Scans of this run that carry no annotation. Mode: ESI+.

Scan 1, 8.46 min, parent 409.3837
#1 63.9711 | 2632
#2 69.0706 | 2502
#3 81.0705 | 5210
#4 95.0861 | 10000
#5 107.0860 | 2537
#6 109.1017 | 6758
#7 121.1016 | 3137
#8 123.1174 | 3171
#9 135.1170 | 3381
#10 137.1328 | 5044

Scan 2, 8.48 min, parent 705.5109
#1 81.0704 | 150
#2 85.0761 | 58
#3 87.0923 | 78
#4 89.0602 | 87
#5 95.0861 | 82
#6 107.0860 | 53
#7 164.0935 | 179
#8 393.2256 | 80
#9 645.4721 | 181
#10 705.5108 | 10000

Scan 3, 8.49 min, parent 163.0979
#1 54.0346 | 8750
#2 63.8859 | 770
#3 81.0453 | 6606
#4 95.0608 | 1420
#5 121.0641 | 999
#6 122.0716 | 10000
#7 123.0804 | 670
#8 136.0870 | 4358
#9 140.0820 | 617
#10 163.0979 | 9980

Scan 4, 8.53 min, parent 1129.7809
#1 1129.7814 | 10000

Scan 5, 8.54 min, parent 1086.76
#1 1085.7556 | 8862
#2 1086.7584 | 10000

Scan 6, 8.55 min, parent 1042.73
#1 1041.7284 | 9233
#2 1042.7310 | 10000

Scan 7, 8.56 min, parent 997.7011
#1 997.7006 | 10000

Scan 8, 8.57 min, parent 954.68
#1 953.2747 | 76
#2 953.6749 | 9971
#3 954.6780 | 10000

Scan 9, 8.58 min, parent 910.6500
#1 909.6493 | 10000
#2 910.6523 | 9868

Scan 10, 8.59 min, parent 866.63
#1 865.6240 | 8784
#2 866.6274 | 10000

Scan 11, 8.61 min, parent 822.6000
#1 96.7668 | 125
#2 822.5994 | 10000

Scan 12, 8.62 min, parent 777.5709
#1 81.0705 | 64
#2 777.5698 | 10000

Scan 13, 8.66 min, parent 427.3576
#1 81.0705 | 3103
#2 95.0859 | 10000
#3 107.0859 | 3936
#4 109.1015 | 8682
#5 121.1014 | 5024
#6 123.1170 | 2939
#7 135.1169 | 4004
#8 147.1169 | 3032
#9 149.1325 | 4021
#10 205.1951 | 3577

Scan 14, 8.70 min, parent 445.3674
#1 57.0706 | 6772
#2 64.0420 | 3413
#3 69.0705 | 9395
#4 71.0861 | 5020
#5 81.0704 | 5376
#6 83.0860 | 7915
#7 95.0860 | 5117
#8 97.1016 | 4895
#9 139.0754 | 10000
#10 165.0911 | 5625

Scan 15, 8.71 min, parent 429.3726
#1 57.0706 | 5149
#2 69.0705 | 5995
#3 71.0862 | 4866
#4 81.0704 | 8760
#5 95.0860 | 7533
#6 109.1014 | 5575
#7 165.0911 | 10000
#8 175.1118 | 4329
#9 311.2943 | 6535
#10 429.3732 | 3719

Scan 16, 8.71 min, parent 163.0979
#1 54.0346 | 8428
#2 81.0453 | 7275
#3 95.0608 | 1168
#4 121.0640 | 741
#5 121.0763 | 534
#6 122.0715 | 9614
#7 123.0803 | 555
#8 136.0870 | 4673
#9 146.0711 | 522
#10 163.0978 | 10000

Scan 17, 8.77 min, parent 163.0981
#1 54.0346 | 8062
#2 81.0453 | 6426
#3 95.0608 | 1329
#4 121.0637 | 859
#5 121.0763 | 697
#6 122.0715 | 9644
#7 123.0792 | 611
#8 136.0869 | 4504
#9 140.0818 | 594
#10 163.0977 | 10000

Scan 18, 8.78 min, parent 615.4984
#1 67.0549 | 5796
#2 69.0706 | 5155
#3 81.0704 | 8927
#4 83.0860 | 4698
#5 89.0601 | 10000
#6 93.0703 | 6112
#7 95.0859 | 8798
#8 107.0858 | 5090
#9 109.1014 | 5684
#10 121.1014 | 5497

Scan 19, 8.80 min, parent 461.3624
#1 57.0706 | 2896
#2 69.0705 | 3215
#3 81.0705 | 4946
#4 83.0860 | 2419
#5 95.0860 | 4358
#6 97.1016 | 2549
#7 109.1017 | 3186
#8 167.0703 | 10000
#9 195.0653 | 3413
#10 311.2945 | 4749

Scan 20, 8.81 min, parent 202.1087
#1 79.0296 | 487
#2 93.0452 | 594
#3 95.0607 | 330
#4 120.0557 | 1675
#5 121.0642 | 427
#6 134.0714 | 412
#7 161.0821 | 10000
#8 162.0889 | 504
#9 179.0928 | 649
#10 202.1087 | 1882

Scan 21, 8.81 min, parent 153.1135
#1 70.0657 | 1694
#2 71.0610 | 1042
#3 85.0766 | 1942
#4 95.0608 | 2274
#5 110.0716 | 2529
#6 111.0800 | 1559
#7 111.0919 | 3215
#8 112.0873 | 7617
#9 136.0870 | 5029
#10 153.1134 | 10000

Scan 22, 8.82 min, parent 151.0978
#1 67.0296 | 721
#2 68.0500 | 1382
#3 69.0453 | 1212
#4 83.0609 | 947
#5 109.0763 | 1665
#6 110.0715 | 4792
#7 111.0793 | 7461
#8 124.0870 | 1608
#9 134.0711 | 1251
#10 151.0976 | 10000

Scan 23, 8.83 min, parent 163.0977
#1 54.0346 | 9087
#2 81.0453 | 6792
#3 95.0608 | 1313
#4 113.9639 | 605
#5 121.0641 | 829
#6 121.0762 | 562
#7 122.0715 | 10000
#8 123.0800 | 663
#9 136.0870 | 4922
#10 163.0978 | 9858

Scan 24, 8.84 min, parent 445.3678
#1 57.0706 | 2900
#2 69.0705 | 2925
#3 71.0861 | 2113
#4 83.0860 | 2158
#5 137.0598 | 1941
#6 139.0753 | 2294
#7 165.0545 | 1899
#8 177.0909 | 10000
#9 179.0703 | 1677
#10 403.3572 | 1434

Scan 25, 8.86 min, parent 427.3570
#1 69.0705 | 6050
#2 81.0703 | 5464
#3 95.0859 | 9902
#4 107.0857 | 5415
#5 109.1014 | 10000
#6 121.1012 | 5781
#7 123.1169 | 3826
#8 135.1168 | 4590
#9 147.1166 | 3481
#10 165.0911 | 5498

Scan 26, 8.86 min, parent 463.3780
#1 57.0706 | 3767
#2 69.0705 | 4695
#3 71.0861 | 3147
#4 83.0860 | 3054
#5 97.1016 | 2515
#6 137.0597 | 2717
#7 139.0754 | 5024
#8 165.0546 | 2316
#9 177.0911 | 10000
#10 445.3663 | 3125

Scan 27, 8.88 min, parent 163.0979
#1 54.0346 | 8193
#2 81.0453 | 6841
#3 95.0608 | 1266
#4 121.0641 | 824
#5 121.0763 | 657
#6 122.0715 | 9644
#7 123.0803 | 616
#8 136.0870 | 4675
#9 140.0819 | 567
#10 163.0978 | 10000

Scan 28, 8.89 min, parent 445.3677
#1 57.0706 | 4895
#2 69.0705 | 7378
#3 71.0861 | 4128
#4 81.0704 | 4409
#5 83.0860 | 5562
#6 95.0859 | 4062
#7 97.1015 | 4102
#8 109.1014 | 2445
#9 139.0753 | 10000
#10 165.0909 | 2433

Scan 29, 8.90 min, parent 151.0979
#1 68.0501 | 1393
#2 69.0454 | 1094
#3 83.0609 | 1000
#4 109.0765 | 1725
#5 110.0716 | 5566
#6 110.0834 | 798
#7 111.0795 | 7520
#8 124.0871 | 1758
#9 134.0712 | 1118
#10 151.0977 | 10000

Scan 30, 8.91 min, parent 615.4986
#1 67.0548 | 5946
#2 69.0705 | 6155
#3 81.0704 | 7285
#4 83.0860 | 5321
#5 89.0601 | 10000
#6 93.0702 | 6177
#7 95.0858 | 8920
#8 119.0858 | 5883
#9 121.1013 | 6217
#10 133.1013 | 5659

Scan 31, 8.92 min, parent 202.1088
#1 79.0296 | 534
#2 93.0452 | 606
#3 120.0558 | 1478
#4 121.0642 | 416
#5 134.0712 | 401
#6 161.0821 | 10000
#7 162.0884 | 520
#8 175.0976 | 352
#9 179.0924 | 581
#10 202.1088 | 1776

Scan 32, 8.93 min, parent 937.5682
#1 533.2170 | 2045
#2 537.2496 | 6494
#3 541.2442 | 1523
#4 555.2597 | 3691
#5 571.2545 | 8872
#6 572.2618 | 10000
#7 581.2388 | 2212
#8 599.2495 | 7344
#9 600.2534 | 1698
#10 641.2597 | 1675

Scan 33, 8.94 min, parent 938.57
#1 537.2501 | 5371
#2 538.2535 | 3032
#3 555.2599 | 2798
#4 556.2636 | 1562
#5 571.2549 | 6777
#6 572.2615 | 10000
#7 573.2659 | 3611
#8 581.2390 | 1896
#9 599.2505 | 5400
#10 600.2538 | 3264

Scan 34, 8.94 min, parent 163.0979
#1 54.0345 | 8950
#2 81.0452 | 6489
#3 95.0607 | 1331
#4 113.9639 | 828
#5 121.0640 | 770
#6 122.0714 | 9805
#7 123.0790 | 733
#8 136.0869 | 5210
#9 140.0818 | 667
#10 163.0977 | 10000

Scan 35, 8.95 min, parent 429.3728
#1 57.0706 | 2612
#2 69.0704 | 1548
#3 71.0860 | 2043
#4 81.0704 | 1796
#5 95.0860 | 2460
#6 109.1014 | 2266
#7 163.1116 | 1547
#8 165.0910 | 10000
#9 175.1117 | 1401
#10 177.0910 | 1571

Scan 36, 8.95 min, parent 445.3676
#1 57.0706 | 8276
#2 63.9938 | 5117
#3 69.0705 | 9624
#4 71.0861 | 7041
#5 81.0705 | 6982
#6 83.0860 | 8931
#7 95.0859 | 5742
#8 97.1016 | 5767
#9 109.1014 | 5669
#10 139.0754 | 10000

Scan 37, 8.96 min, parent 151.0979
#1 67.0297 | 922
#2 68.0501 | 1263
#3 69.0454 | 1178
#4 83.0609 | 1077
#5 109.0766 | 1687
#6 110.0716 | 5547
#7 111.0794 | 6948
#8 124.0871 | 1838
#9 134.0714 | 1234
#10 151.0977 | 10000

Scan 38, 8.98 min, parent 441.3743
#1 69.0705 | 7319
#2 81.0704 | 3918
#3 95.0860 | 10000
#4 107.0858 | 4426
#5 109.1015 | 8486
#6 121.1015 | 6416
#7 123.1170 | 4167
#8 133.1011 | 2771
#9 135.1170 | 4685
#10 149.1326 | 4214

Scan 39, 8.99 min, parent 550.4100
#1 93.0702 | 6777
#2 95.0859 | 3735
#3 105.0702 | 5718
#4 107.0858 | 6289
#5 119.0857 | 10000
#6 121.1012 | 6411
#7 131.0856 | 4688
#8 133.1012 | 4480
#9 145.1011 | 6870
#10 157.1011 | 3662

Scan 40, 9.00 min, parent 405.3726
#1 57.0706 | 2164
#2 71.0861 | 1930
#3 83.0859 | 1624
#4 139.0753 | 10000
#5 167.1066 | 2169
#6 181.1222 | 3770
#7 195.1378 | 3782
#8 209.1534 | 2413
#9 223.1690 | 1763
#10 405.3723 | 3484

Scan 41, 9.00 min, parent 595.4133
#1 93.0703 | 5854
#2 105.0702 | 5752
#3 107.0858 | 6206
#4 119.0857 | 10000
#5 121.1013 | 6304
#6 131.0855 | 5151
#7 133.1013 | 4656
#8 145.1012 | 6826
#9 157.1012 | 4990
#10 173.1325 | 5054

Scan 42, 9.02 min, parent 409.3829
#1 69.0705 | 4785
#2 81.0704 | 8062
#3 95.0859 | 9341
#4 107.0858 | 4348
#5 109.1015 | 10000
#6 121.1014 | 4724
#7 123.1171 | 4158
#8 135.1169 | 3992
#9 149.1324 | 3813
#10 163.1480 | 2932

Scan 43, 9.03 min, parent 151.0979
#1 67.0297 | 788
#2 68.0501 | 1260
#3 69.0453 | 1100
#4 83.0609 | 999
#5 109.0765 | 1483
#6 110.0717 | 5015
#7 111.0795 | 6670
#8 124.0871 | 1650
#9 134.0713 | 1343
#10 151.0977 | 10000

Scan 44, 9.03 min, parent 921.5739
#1 519.2392 | 1738
#2 537.2499 | 3049
#3 549.2499 | 2629
#4 555.2630 | 1210
#5 565.2446 | 10000
#6 566.2482 | 1752
#7 583.2551 | 3164
#8 593.2396 | 5645
#9 625.2658 | 4087
#10 643.2769 | 1897

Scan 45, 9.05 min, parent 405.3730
#1 57.0706 | 4475
#2 71.0861 | 3936
#3 83.0862 | 3455
#4 139.0755 | 10000
#5 151.1120 | 3779
#6 167.1067 | 4304
#7 181.1225 | 7539
#8 195.1383 | 7964
#9 209.1538 | 4619
#10 405.3731 | 5039

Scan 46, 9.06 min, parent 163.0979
#1 54.0346 | 8418
#2 81.0453 | 6406
#3 95.0609 | 1249
#4 113.9641 | 1305
#5 121.0642 | 788
#6 121.0760 | 619
#7 122.0716 | 10000
#8 123.0793 | 710
#9 136.0871 | 4990
#10 163.0979 | 9839

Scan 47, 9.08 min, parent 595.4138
#1 81.0705 | 4736
#2 89.0602 | 5615
#3 93.0703 | 4556
#4 105.0703 | 5088
#5 107.0860 | 4753
#6 119.0858 | 6206
#7 121.1014 | 10000
#8 133.1014 | 4475
#9 145.1012 | 5332
#10 157.1011 | 3682

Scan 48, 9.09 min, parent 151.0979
#1 67.0297 | 804
#2 68.0502 | 1284
#3 69.0454 | 935
#4 83.0610 | 942
#5 109.0766 | 1727
#6 110.0717 | 5049
#7 111.0795 | 7275
#8 124.0872 | 1750
#9 134.0714 | 1310
#10 151.0978 | 10000

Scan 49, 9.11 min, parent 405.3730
#1 57.0706 | 2046
#2 71.0861 | 1766
#3 139.0754 | 10000
#4 153.0911 | 1543
#5 167.1067 | 2150
#6 181.1223 | 3447
#7 195.1380 | 3235
#8 209.1534 | 2581
#9 223.1692 | 1646
#10 405.3727 | 3486

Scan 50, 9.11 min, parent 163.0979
#1 54.0346 | 8438
#2 81.0453 | 6045
#3 95.0608 | 1224
#4 113.9640 | 1520
#5 121.0640 | 657
#6 121.0763 | 740
#7 122.0715 | 9580
#8 123.0793 | 782
#9 136.0870 | 5186
#10 163.0978 | 10000

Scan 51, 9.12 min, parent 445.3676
#1 57.0706 | 5873
#2 69.0705 | 9075
#3 71.0862 | 4510
#4 81.0704 | 5977
#5 83.0861 | 6675
#6 95.0860 | 6483
#7 97.1016 | 4733
#8 109.1014 | 4773
#9 139.0753 | 10000
#10 165.0909 | 4242

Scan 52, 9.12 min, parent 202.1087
#1 79.0296 | 461
#2 93.0452 | 593
#3 119.0607 | 309
#4 120.0558 | 1825
#5 121.0638 | 481
#6 134.0714 | 514
#7 161.0822 | 10000
#8 162.0882 | 543
#9 179.0928 | 586
#10 202.1089 | 1687

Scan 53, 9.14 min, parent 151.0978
#1 67.0297 | 815
#2 68.0501 | 1154
#3 69.0453 | 912
#4 83.0608 | 817
#5 109.0765 | 1631
#6 110.0716 | 4778
#7 111.0794 | 6865
#8 124.0871 | 1768
#9 134.0713 | 1153
#10 151.0976 | 10000

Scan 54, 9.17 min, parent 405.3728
#1 57.0706 | 4766
#2 71.0861 | 3713
#3 139.0753 | 10000
#4 151.1118 | 3152
#5 167.1066 | 5552
#6 181.1223 | 8433
#7 195.1379 | 6987
#8 209.1535 | 5034
#9 223.1693 | 3162
#10 405.3728 | 4500

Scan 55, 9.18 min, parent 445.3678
#1 57.0706 | 7534
#2 69.0705 | 10000
#3 71.0861 | 5059
#4 81.0704 | 5317
#5 83.0860 | 7310
#6 95.0860 | 6133
#7 97.1016 | 5132
#8 139.0754 | 8555
#9 151.0755 | 4880
#10 165.0910 | 8130

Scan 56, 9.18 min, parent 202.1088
#1 79.0295 | 482
#2 93.0451 | 514
#3 119.0604 | 396
#4 120.0559 | 1725
#5 121.0637 | 473
#6 134.0713 | 409
#7 161.0821 | 10000
#8 162.0882 | 551
#9 179.0924 | 514
#10 202.1087 | 1697

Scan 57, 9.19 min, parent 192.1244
#1 109.0763 | 4644
#2 110.0716 | 5068
#3 112.0872 | 2166
#4 134.0714 | 2250
#5 149.0821 | 4648
#6 150.1026 | 4534
#7 151.0981 | 3525
#8 152.1056 | 2319
#9 175.0979 | 4675
#10 192.1241 | 10000

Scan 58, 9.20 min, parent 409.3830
#1 81.0704 | 5610
#2 95.0858 | 10000
#3 109.1014 | 7266
#4 123.1171 | 3250
#5 133.1010 | 4202
#6 135.1167 | 3474
#7 137.1324 | 5679
#8 147.1169 | 5737
#9 149.1325 | 3401
#10 161.1324 | 3311

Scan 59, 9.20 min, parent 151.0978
#1 67.0297 | 704
#2 68.0501 | 1224
#3 69.0454 | 1024
#4 83.0609 | 881
#5 109.0765 | 1493
#6 110.0717 | 4719
#7 111.0795 | 7324
#8 124.0871 | 1786
#9 134.0714 | 1257
#10 151.0977 | 10000

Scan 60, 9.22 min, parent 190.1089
#1 80.0500 | 3083
#2 107.0608 | 5083
#3 108.0561 | 2032
#4 122.0716 | 2012
#5 148.0869 | 7411
#6 149.0821 | 10000
#7 150.0903 | 3351
#8 163.0980 | 2508
#9 173.0817 | 2113
#10 190.1092 | 6867

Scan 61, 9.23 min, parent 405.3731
#1 57.0706 | 2629
#2 93.0703 | 5195
#3 95.0859 | 4355
#4 111.0807 | 3552
#5 139.0754 | 10000
#6 153.0910 | 4634
#7 167.1066 | 3027
#8 181.1224 | 2971
#9 195.1380 | 2632
#10 405.3727 | 3650

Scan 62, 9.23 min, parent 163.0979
#1 54.0346 | 8193
#2 81.0453 | 6396
#3 95.0609 | 1052
#4 113.9640 | 1681
#5 121.0640 | 815
#6 122.0715 | 9590
#7 123.0802 | 705
#8 136.0870 | 5254
#9 140.0819 | 536
#10 163.0979 | 10000

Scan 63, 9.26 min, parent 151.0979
#1 67.0298 | 837
#2 68.0501 | 1116
#3 69.0453 | 1159
#4 83.0609 | 901
#5 109.0765 | 1600
#6 110.0717 | 5015
#7 111.0795 | 7095
#8 124.0871 | 1718
#9 134.0713 | 1050
#10 151.0977 | 10000

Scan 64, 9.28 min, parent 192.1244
#1 64.0699 | 2507
#2 109.0764 | 4084
#3 110.0716 | 5439
#4 134.0714 | 2415
#5 149.0821 | 4116
#6 150.1025 | 4534
#7 151.0982 | 4849
#8 152.1052 | 2048
#9 175.0977 | 4189
#10 192.1243 | 10000

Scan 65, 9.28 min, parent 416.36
#1 57.0706 | 1058
#2 71.0861 | 814
#3 149.0959 | 639
#4 150.0676 | 1270
#5 151.0753 | 10000
#6 152.0783 | 1084
#7 163.0753 | 492
#8 177.0910 | 1987
#9 191.1066 | 2091
#10 205.1222 | 811

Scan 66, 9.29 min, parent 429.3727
#1 57.0706 | 1873
#2 71.0862 | 1538
#3 85.1018 | 868
#4 95.0860 | 797
#5 149.0961 | 932
#6 163.1119 | 1729
#7 165.0910 | 10000
#8 177.0907 | 1235
#9 191.1066 | 1300
#10 205.1223 | 1536

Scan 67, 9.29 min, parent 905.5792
#1 89.0602 | 547
#2 493.2228 | 862
#3 494.2287 | 496
#4 567.2603 | 9946
#5 568.2639 | 1820
#6 595.2552 | 2129
#7 596.2589 | 581
#8 626.2737 | 2905
#9 627.2809 | 10000
#10 628.2840 | 1901

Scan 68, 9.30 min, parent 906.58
#1 493.2236 | 845
#2 494.2286 | 622
#3 507.2393 | 615
#4 567.2602 | 9180
#5 568.2632 | 5039
#6 595.2548 | 1877
#7 596.2587 | 1122
#8 626.2736 | 2260
#9 627.2805 | 10000
#10 628.2842 | 5278

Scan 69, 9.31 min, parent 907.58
#1 494.2270 | 837
#2 567.2599 | 5474
#3 568.2631 | 9673
#4 569.2662 | 2744
#5 595.2547 | 1019
#6 596.2581 | 1936
#7 626.2733 | 1189
#8 627.2794 | 6401
#9 628.2838 | 10000
#10 629.2869 | 3328

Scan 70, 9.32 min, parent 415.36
#1 57.0707 | 958
#2 71.0863 | 714
#3 85.1018 | 414
#4 149.0963 | 592
#5 150.0677 | 1422
#6 151.0756 | 10000
#7 163.0755 | 439
#8 177.0912 | 2168
#9 191.1069 | 2302
#10 205.1226 | 801

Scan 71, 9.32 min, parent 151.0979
#1 68.0502 | 1108
#2 69.0454 | 1066
#3 95.0860 | 1223
#4 109.0766 | 1670
#5 110.0718 | 5054
#6 111.0795 | 7959
#7 123.0809 | 1986
#8 124.0872 | 1676
#9 134.0714 | 1416
#10 151.0977 | 10000

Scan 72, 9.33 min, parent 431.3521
#1 57.0706 | 2942
#2 69.0706 | 1346
#3 71.0862 | 2288
#4 85.1018 | 1216
#5 151.0754 | 3137
#6 165.0548 | 1224
#7 165.0911 | 1375
#8 167.0703 | 10000
#9 193.0859 | 1216
#10 207.1017 | 1316

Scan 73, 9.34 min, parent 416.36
#1 57.0706 | 391
#2 150.0676 | 1851
#3 151.0754 | 10000
#4 152.0810 | 920
#5 177.0910 | 1456
#6 178.0944 | 233
#7 191.1066 | 2349
#8 192.1101 | 233
#9 205.1224 | 518
#10 416.3647 | 548

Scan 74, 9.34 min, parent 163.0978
#1 54.0346 | 8970
#2 80.0374 | 547
#3 81.0452 | 6948
#4 95.0608 | 1182
#5 113.9640 | 1327
#6 121.0642 | 651
#7 122.0715 | 10000
#8 123.0799 | 660
#9 136.0869 | 5288
#10 163.0977 | 9526

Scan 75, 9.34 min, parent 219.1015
#1 129.0699 | 1357
#2 131.0856 | 2588
#3 141.0697 | 1354
#4 157.0649 | 1647
#5 159.0805 | 2825
#6 174.0675 | 4700
#7 186.0675 | 1241
#8 189.0910 | 10000
#9 201.0909 | 3833
#10 219.1015 | 3733

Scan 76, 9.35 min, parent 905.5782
#1 89.0602 | 1114
#2 493.2222 | 891
#3 507.2389 | 604
#4 567.2602 | 9487
#5 568.2635 | 2009
#6 595.2552 | 2266
#7 596.2609 | 535
#8 626.2736 | 2922
#9 627.2811 | 10000
#10 628.2849 | 1843

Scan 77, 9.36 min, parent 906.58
#1 493.2224 | 756
#2 494.2289 | 679
#3 507.2386 | 754
#4 567.2603 | 10000
#5 568.2639 | 5371
#6 595.2555 | 2081
#7 596.2599 | 1442
#8 626.2744 | 2356
#9 627.2806 | 8379
#10 628.2849 | 4138

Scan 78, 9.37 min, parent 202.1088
#1 79.0297 | 474
#2 93.0451 | 580
#3 120.0558 | 1633
#4 121.0639 | 480
#5 134.0712 | 497
#6 161.0822 | 10000
#7 162.0878 | 434
#8 175.0975 | 353
#9 179.0926 | 531
#10 202.1095 | 1429

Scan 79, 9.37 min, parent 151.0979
#1 67.0297 | 909
#2 68.0501 | 1122
#3 69.0453 | 1152
#4 83.0609 | 871
#5 109.0766 | 1526
#6 110.0716 | 5039
#7 111.0794 | 7358
#8 124.0871 | 1758
#9 134.0713 | 1261
#10 151.0977 | 10000

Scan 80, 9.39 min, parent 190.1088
#1 67.0297 | 1959
#2 80.0501 | 3040
#3 107.0607 | 4835
#4 108.0561 | 1964
#5 122.0715 | 1992
#6 148.0869 | 7102
#7 149.0820 | 10000
#8 150.0903 | 4092
#9 163.0978 | 2257
#10 190.1089 | 6221

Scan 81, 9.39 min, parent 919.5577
#1 311.2942 | 1268
#2 535.2337 | 1744
#3 563.2284 | 2112
#4 581.2392 | 10000
#5 582.2399 | 1517
#6 593.2389 | 4121
#7 595.2532 | 1589
#8 623.2493 | 3699
#9 641.2593 | 5796
#10 642.2650 | 1279

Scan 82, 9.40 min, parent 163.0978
#1 54.0345 | 8853
#2 81.0452 | 6797
#3 95.0608 | 1400
#4 97.0765 | 612
#5 113.9639 | 1753
#6 121.0640 | 742
#7 122.0714 | 10000
#8 123.0802 | 667
#9 136.0869 | 5410
#10 163.0977 | 9980

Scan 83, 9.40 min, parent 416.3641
#1 57.0706 | 473
#2 71.0862 | 427
#3 150.0674 | 2510
#4 151.0753 | 10000
#5 152.0802 | 915
#6 163.0755 | 323
#7 177.0912 | 1123
#8 191.1066 | 2317
#9 205.1229 | 448
#10 416.3642 | 901

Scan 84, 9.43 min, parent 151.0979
#1 67.0297 | 1068
#2 68.0501 | 1075
#3 69.0453 | 978
#4 83.0608 | 693
#5 109.0764 | 1498
#6 110.0716 | 5044
#7 111.0793 | 7324
#8 124.0870 | 1707
#9 134.0712 | 1255
#10 151.0976 | 10000

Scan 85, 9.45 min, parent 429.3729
#1 57.0707 | 1998
#2 71.0862 | 1820
#3 85.1017 | 826
#4 95.0860 | 926
#5 149.0962 | 1224
#6 163.1118 | 1836
#7 165.0911 | 10000
#8 177.0909 | 1254
#9 191.1068 | 1437
#10 205.1223 | 1531

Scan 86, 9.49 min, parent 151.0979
#1 67.0297 | 1170
#2 68.0501 | 1004
#3 69.0453 | 980
#4 83.0608 | 804
#5 109.0765 | 1506
#6 110.0716 | 5103
#7 111.0794 | 7402
#8 124.0871 | 1578
#9 134.0713 | 1171
#10 151.0977 | 10000

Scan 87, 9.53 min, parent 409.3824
#1 69.0704 | 1870
#2 81.0703 | 6396
#3 95.0858 | 10000
#4 107.0858 | 2076
#5 109.1014 | 4583
#6 121.1013 | 2230
#7 123.1168 | 2913
#8 135.1168 | 2438
#9 137.1324 | 8340
#10 149.1323 | 1606

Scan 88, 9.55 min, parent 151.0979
#1 67.0297 | 925
#2 68.0501 | 1142
#3 69.0454 | 1056
#4 83.0609 | 814
#5 109.0766 | 1559
#6 110.0716 | 5352
#7 111.0794 | 7197
#8 124.0871 | 1750
#9 134.0713 | 1278
#10 151.0977 | 10000

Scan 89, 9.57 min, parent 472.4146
#1 57.0706 | 1484
#2 63.9115 | 1364
#3 69.0705 | 2352
#4 83.0860 | 1503
#5 97.1015 | 1272
#6 149.0960 | 2250
#7 164.1069 | 4771
#8 165.0910 | 10000
#9 194.1176 | 8755
#10 206.1175 | 7646

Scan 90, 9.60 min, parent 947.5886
#1 535.2335 | 1355
#2 536.2386 | 689
#3 549.2504 | 809
#4 567.2599 | 1000
#5 595.2551 | 1571
#6 609.2704 | 10000
#7 610.2734 | 1531
#8 668.2838 | 2832
#9 669.2915 | 9482
#10 670.2955 | 1390

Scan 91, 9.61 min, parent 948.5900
#1 535.2338 | 1334
#2 536.2394 | 1067
#3 567.2607 | 1407
#4 595.2550 | 1450
#5 596.2580 | 1019
#6 609.2706 | 9585
#7 610.2736 | 5283
#8 668.2834 | 2377
#9 669.2914 | 10000
#10 670.2946 | 5039

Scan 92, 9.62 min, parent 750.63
#1 95.0858 | 70
#2 465.3578 | 94
#3 750.6329 | 10000

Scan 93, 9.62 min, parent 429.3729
#1 57.0706 | 2140
#2 71.0861 | 1537
#3 85.1017 | 715
#4 149.0961 | 1136
#5 163.1116 | 1472
#6 164.0833 | 569
#7 165.0911 | 10000
#8 177.0910 | 1387
#9 191.1067 | 1194
#10 205.1224 | 1365

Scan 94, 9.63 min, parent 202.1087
#1 79.0296 | 467
#2 93.0453 | 581
#3 120.0558 | 1775
#4 121.0635 | 471
#5 134.0714 | 424
#6 161.0822 | 10000
#7 162.0875 | 548
#8 175.0974 | 364
#9 179.0923 | 570
#10 202.1088 | 1558

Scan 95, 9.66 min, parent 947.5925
#1 89.0601 | 950
#2 535.2330 | 2018
#3 536.2390 | 773
#4 567.2600 | 1261
#5 595.2551 | 2954
#6 609.2704 | 10000
#7 610.2733 | 1986
#8 668.2826 | 2644
#9 669.2911 | 8022
#10 670.2943 | 1635

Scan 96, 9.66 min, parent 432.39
#1 57.0706 | 963
#2 71.0860 | 919
#3 164.0830 | 3235
#4 165.0907 | 10000
#5 166.0943 | 5781
#6 167.0705 | 958
#7 167.0963 | 1432
#8 178.0942 | 468
#9 205.1222 | 770
#10 206.1255 | 905

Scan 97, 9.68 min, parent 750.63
#1 66.0476 | 63
#2 66.0506 | 109
#3 83.0864 | 58
#4 95.0864 | 60
#5 466.3569 | 60
#6 750.6352 | 10000

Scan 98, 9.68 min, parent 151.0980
#1 67.0298 | 1013
#2 68.0502 | 1012
#3 69.0454 | 989
#4 84.0562 | 873
#5 109.0766 | 1541
#6 110.0717 | 5132
#7 111.0795 | 8042
#8 124.0873 | 1514
#9 134.0714 | 1170
#10 151.0979 | 10000

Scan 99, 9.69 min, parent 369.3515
#1 69.0705 | 3098
#2 81.0704 | 6401
#3 83.0860 | 3069
#4 95.0860 | 7700
#5 109.1015 | 7197
#6 123.1170 | 3394
#7 135.1168 | 5693
#8 147.1168 | 10000
#9 149.1325 | 2915
#10 161.1324 | 7095

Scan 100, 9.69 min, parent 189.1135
#1 66.0345 | 2522
#2 80.0500 | 1693
#3 107.0607 | 6821
#4 122.0715 | 1382
#5 147.0664 | 2252
#6 148.0868 | 10000
#7 149.0821 | 2937
#8 150.0897 | 1643
#9 161.0823 | 1312
#10 189.1135 | 8296

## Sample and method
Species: Euphorbiaceae
MS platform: Q-Exactive Plus
Preparation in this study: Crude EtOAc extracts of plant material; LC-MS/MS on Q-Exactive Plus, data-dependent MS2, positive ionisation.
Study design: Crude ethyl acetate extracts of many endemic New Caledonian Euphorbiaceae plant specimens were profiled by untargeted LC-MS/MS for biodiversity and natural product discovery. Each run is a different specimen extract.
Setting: New Caledonia
Method: Q-Exactive Plus, ddMS2, positive mode
Material: plant crude extract
Extract: ethyl acetate
Dataset: New Caledonian Euphorbiaceae part2
